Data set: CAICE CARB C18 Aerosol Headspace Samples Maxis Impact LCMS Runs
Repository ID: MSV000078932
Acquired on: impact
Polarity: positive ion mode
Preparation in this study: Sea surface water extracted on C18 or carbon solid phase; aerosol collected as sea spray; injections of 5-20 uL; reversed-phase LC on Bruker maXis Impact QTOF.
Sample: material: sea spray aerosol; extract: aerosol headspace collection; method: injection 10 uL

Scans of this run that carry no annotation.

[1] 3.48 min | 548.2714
>30%: 103.038. 5-30%: 59.035 89.925 103.074 104.042 121.084 131.067 132.062 133.085 134.091 147.066 147.101 148.066 163.099 175.096 177.115 191.090 207.121 219.116 235.119 236.126 279.144 289.057 297.211 332.152 359.151 365.119 383.235 430.115 473.255 486.262 495.239 531.274 532.237 545.306 546.312.

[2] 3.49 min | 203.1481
>30%: 131.060 145.077. 5-30%: 104.049 132.067 133.074 146.083 147.088 157.076 159.091 201.140. <5%: 119.060 156.068 158.083 184.092.

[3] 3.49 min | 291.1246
>30%: 133.075 134.083 145.076 146.079 157.077 162.077 171.092 200.097 273.127 289.148. 5-30%: 118.068 119.060 129.048 131.059 132.069 147.054 156.071 158.078 159.092 161.068 169.072 173.107 175.086 176.100 186.115 196.095 197.111 202.117 209.106 227.121 243.155 247.093 255.121 255.152 257.148 271.180.

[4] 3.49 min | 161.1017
>30%: 131.060 132.068. 5-30%: 119.058 133.074 143.062 145.075 146.083. <5%: 68.096 76.892 90.032 91.058 100.034 100.074 103.048 105.075 106.066 108.149 115.004 117.050 118.046 118.062 120.065 125.023 134.074 138.061 139.904 144.077 147.052 147.086 153.029 157.029 157.073 159.053 159.092.

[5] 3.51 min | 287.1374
>30%: 133.076 157.078 215.126. 5-30%: 91.071 92.049 111.076 119.054 131.057 134.079 145.075 146.082 147.097 159.089 169.074 171.089 173.111 183.092 183.117 197.105 198.085 199.122 200.128 201.101 216.132 227.147 233.065 239.156 241.171 243.151 253.099 269.133 269.160 271.144 271.175 272.155 285.157.

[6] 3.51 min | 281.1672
>30%: 225.114 237.114 238.121. 5-30%: 121.076 132.066 173.109 175.124 208.087 209.093 220.088 221.092 222.099 223.100 224.105 226.116 239.125 253.135. <5%: 105.044 131.062 133.072 145.078 181.074 182.084 235.098 235.119 252.148 265.144 279.127.

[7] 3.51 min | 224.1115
>30%: 131.062 132.068 146.073 147.079 209.096. 5-30%: 69.898 93.053 105.045 110.925 114.062 120.075 124.018 129.072 130.049 133.077 145.077 147.051 153.041 155.185 158.081 166.066 167.071 169.078 171.093 172.051 175.088 180.054 182.086 182.931 183.091 196.090 208.056 208.087 209.171 210.084 222.104.

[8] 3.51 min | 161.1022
>30%: 131.059 132.068 145.076. 5-30%: 98.972 115.053 119.060 133.072 143.051 146.083 159.087. <5%: 58.039 81.043 86.897 87.090 92.047 105.042 117.055 118.051 121.923 128.050 129.047 142.991 144.065 156.063 156.948 157.078.

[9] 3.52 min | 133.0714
>30%: 118.052 131.061. 5-30%: 91.041 92.048 104.048 105.052 119.056.

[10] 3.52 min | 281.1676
>30%: 225.115 237.115 238.121. 5-30%: 121.075 132.068 133.072 145.073 175.122 176.124 181.079 208.087 211.096 220.089 221.095 222.104 223.100 224.109 226.117 239.126 252.149 253.135. <5%: 105.044 107.058 119.058 131.059 183.088 193.075 195.089 209.093 210.097 212.080 240.137 265.146 279.153.

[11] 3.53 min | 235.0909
>30%: 133.074 167.061 194.072. 5-30%: 131.057 132.067 140.045 141.968 145.074 146.081 147.093 149.106 158.086 159.090 161.076 168.065 169.069 172.092 175.089 183.092 187.125 195.076 199.121 220.076 233.127. <5%: 98.973 130.063 132.955 148.076 158.936 173.103 185.070 193.063 194.023 199.082 207.089 213.072.

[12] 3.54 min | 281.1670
>30%: 211.099 220.091 223.098 224.105 225.113 237.116 238.121. 5-30%: 107.064 131.066 132.069 133.080 145.078 147.090 159.091 170.078 175.122 176.134 181.076 183.085 195.097 196.088 208.089 210.091 212.095 222.099 226.116 235.073 235.104 236.121 239.126 250.115 251.130 253.134 263.121 265.098 279.156.

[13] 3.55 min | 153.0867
>30%: 111.050 119.061 131.062 132.069. 5-30%: 72.932 92.046 95.104 104.050 110.043 123.044 125.055 128.048 130.053 140.064 145.072 147.052 148.069.

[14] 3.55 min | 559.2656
>30%: 131.059. 5-30%: 105.047 113.032 132.059 133.076 143.067 147.105 167.047 209.113 210.961 211.102 217.055 221.129 226.029 232.069 235.124 241.129 252.125 261.149 267.115 271.157 273.164 286.083 289.159 313.994 319.145 321.177 325.183 327.232 333.140 342.147 357.077 359.058 363.036 450.140 505.210.

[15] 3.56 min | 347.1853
>30%: 173.107 201.103 329.187. 5-30%: 110.071 131.061 132.068 133.075 146.082 147.092 159.090 202.107 213.099 219.114 255.112 272.136 301.192 302.197 311.176 330.191 331.195. <5%: 136.073 139.076 145.076 157.077 166.060 171.091 173.072 174.113 178.130 185.103 197.108 229.135 273.155 285.195 327.162 345.181.

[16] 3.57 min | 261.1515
>30%: 131.061 132.068 133.075 145.076 201.138 229.135. 5-30%: 98.974 104.050 117.003 123.082 146.085 157.075 158.084 159.094 161.993 169.078 171.060 171.093 172.096 173.071 173.105 183.092 185.069 186.112 187.128 197.022 197.069 200.978 201.102 202.146 213.140 230.140 234.106 241.176 243.193 259.185.

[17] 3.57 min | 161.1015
>30%: 131.061 132.068 138.068 145.076. 5-30%: 104.051 111.046 118.051 119.061 120.062 124.051 133.071 143.060 146.084 147.096 157.013 158.083. <5%: 64.988 81.068 92.050 102.034 103.036 123.046 124.988 129.051 134.083 137.064.

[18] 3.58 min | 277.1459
>30%: 133.076. 5-30%: 99.079 131.060 132.068 134.079 143.061 144.066 145.075 146.083 147.090 159.055 159.091 173.106 183.088 231.150 275.131. <5%: 98.974 105.030 119.060 132.959 132.974 149.974 158.080 169.076 172.100 187.121 215.121 232.152 234.091 261.112.

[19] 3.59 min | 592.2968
>30%: 103.039 131.064 133.084. 5-30%: 113.055 117.089 121.086 147.065 147.100 175.097 177.110 191.088 207.121 209.136 235.121 251.058 251.147 259.093 260.054 286.069 287.861 303.099 323.225 331.121 350.082 368.139 377.190 411.209 413.122 468.555 539.276 542.313 574.179 574.227 575.280 585.278 589.340.

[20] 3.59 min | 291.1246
>30%: 146.084 159.091 215.118 227.118 255.113. 5-30%: 132.067 133.076 143.060 145.077 150.080 157.078 158.085 160.096 171.089 183.093 185.072 185.104 188.091 195.092 196.101 199.085 199.122 200.096 209.107 211.127 213.100 216.125 225.143 228.123 231.111 232.120 233.128 253.135 255.148 271.147 289.150.

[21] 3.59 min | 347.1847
>30%: 119.056 131.058 132.068 133.075 145.079 157.078 166.066 173.070 185.114 189.100 195.092 201.104 211.119 215.082 215.114 255.108 272.132 327.168 329.185 331.192 345.178. 5-30%: 145.036 159.097 173.108 183.092 187.085 199.082 203.123 219.110 229.100 239.115 246.118 261.117 263.134 273.108 275.139.

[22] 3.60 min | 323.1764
>30%: 293.177. 5-30%: 187.123 223.099 235.102 237.115 238.123 239.126 250.122 263.131 265.146 277.144 278.154 294.180 308.164. <5%: 107.060 236.106 295.183 309.166.

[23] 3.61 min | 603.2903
>30%: 131.061. 5-30%: 132.068 133.075 175.086 351.203. <5%: 72.075 104.051 132.042 177.111 191.049 191.083 230.110 233.091 263.139 297.047 365.154 545.304.

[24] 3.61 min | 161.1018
>30%: 131.060 132.068 138.067 145.076. 5-30%: 119.059 133.073 143.058 146.081 154.064 158.084. <5%: 104.050 116.045 120.066 123.047 124.043 134.080 135.147 137.065 139.063 147.086.

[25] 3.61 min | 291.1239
>30%: 119.059 131.059 132.068 133.075 145.077 146.084 158.083 159.093 171.091 209.108 253.134 255.147 271.143 289.146. 5-30%: 147.092 157.077 161.071 161.101 169.084 170.087 172.097 173.070 183.097 184.094 187.124 195.088 196.104 197.107 210.110 215.123 225.138 231.109 247.096 255.111 255.199 275.131.

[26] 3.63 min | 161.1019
>30%: 131.059 132.068 145.075. 5-30%: 98.970 119.061 130.049 138.066 143.060 146.083. <5%: 51.032 96.030 97.040 112.987 115.015 117.049 118.054 120.064 124.050 124.076 131.829 133.073 147.083 158.064.

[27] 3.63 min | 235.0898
>30%: 133.075 167.063 168.069 194.069 195.083 220.073. 5-30%: 91.979 98.977 104.052 116.046 119.059 123.057 132.071 132.955 140.050 143.962 145.074 145.837 150.060 156.976 159.092 160.081 166.079 169.075 171.085 173.069 177.111 181.073 187.087 187.110 189.093 207.065 208.090 212.062 215.155 223.106.

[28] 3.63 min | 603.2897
>30%: 131.061. 5-30%: 99.040 132.062 139.070 171.041 174.110 217.105 229.158 237.107 245.160 249.982 251.134 259.055 269.150 269.183 279.083 298.165 307.168 317.063 317.169 333.078 343.173 352.195 364.143 366.089 383.224 385.134 386.119 389.129 393.712 402.042 436.129 481.234 518.273 554.753 599.624.

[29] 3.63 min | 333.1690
>30%: 259.099 264.078 287.094 289.109 316.071. 5-30%: 133.076 145.077 147.091 159.092 198.068 208.092 236.083 237.090 250.099 260.086 261.111 265.083 271.096 273.096 277.109 288.088 290.110 305.103 306.107. <5%: 132.073 185.110 187.090 199.074 201.107 244.089 262.096 274.117 278.094 280.073 291.118 317.078.

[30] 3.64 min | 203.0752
>30%: 129.044 157.077 158.083. 5-30%: 117.058 131.061 132.068 143.061 144.068 145.074 159.091 185.071. <5%: 130.045 133.073 147.056 156.068 186.076.

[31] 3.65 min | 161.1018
>30%: 131.061 132.069 145.076. 5-30%: 104.045 118.052 119.059 133.073 138.066 146.081. <5%: 49.944 56.075 91.049 98.977 99.977 104.051 105.057 107.064 108.072 116.981 135.082 143.057 144.926 147.089 151.070 154.079 157.071 159.102.

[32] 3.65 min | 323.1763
>30%: 133.075 293.179. 5-30%: 107.058 107.084 157.079 170.062 173.072 175.120 193.082 196.103 205.095 206.073 222.089 223.106 224.083 225.089 234.103 235.093 237.098 238.124 248.088 250.126 261.107 261.152 262.122 263.130 265.144 277.130 277.157 278.151 285.149 294.181 297.187 307.069 308.159 321.139.

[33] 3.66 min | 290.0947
>30%: 245.084 273.078. 5-30%: 246.087 247.097 274.082.

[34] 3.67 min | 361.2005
>30%: 229.135 247.144 343.203 344.205. 5-30%: 123.082 131.060 132.069 133.073 143.057 145.075 146.088 173.105 187.090 199.086 201.137 202.146 213.139 215.119 216.126 223.102 230.133 251.133 274.124 301.193 315.205 345.214 346.145 359.141 359.187. <5%: 171.089 185.112 227.115 248.146 255.107 301.147 329.100.

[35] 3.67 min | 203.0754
>30%: 129.043 157.076 158.083. 5-30%: 104.050 117.058 118.049 119.059 120.046 130.063 131.060 132.068 133.075 142.053 143.060 144.067 145.074 145.107 159.088 160.095 169.076 172.065 183.096 185.072 185.112 186.068 186.124 201.102. <5%: 51.985 103.038 125.061 147.057 155.095 156.073 161.065 168.073 185.005.

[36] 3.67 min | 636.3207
>30%: 103.038 133.086 134.095 147.064 147.091 163.100 191.093 207.123 235.120 235.151 249.071 251.155 387.036 583.295. 5-30%: 85.112 102.990 131.067 155.864 163.127 175.069 175.100 190.976 201.120 214.103 222.079 222.146 290.100 328.120 335.082 339.092 341.212 345.039 392.958 414.246 498.118 631.098.

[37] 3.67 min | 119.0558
>30%: 47.986 63.066 76.918 92.046 96.008 115.028.

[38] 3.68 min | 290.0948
>30%: 245.083 273.077. 5-30%: 133.074 246.086 247.097 274.081. <5%: 159.092 248.102.

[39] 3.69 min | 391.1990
>30%: 119.059 145.075 171.092 197.104 215.118 223.122 355.190 371.142. 5-30%: 131.060 132.069 133.074 144.065 146.080 147.091 159.090 183.089 185.106 189.093 195.091 196.104 199.122 203.116 209.105 211.123 216.119 224.126 227.119 237.101 237.138 241.134 255.110 273.120 372.143 373.201 374.210 389.208.

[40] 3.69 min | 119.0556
>30%: 59.988 92.047 93.051 98.971 114.123. 5-30%: 65.976.
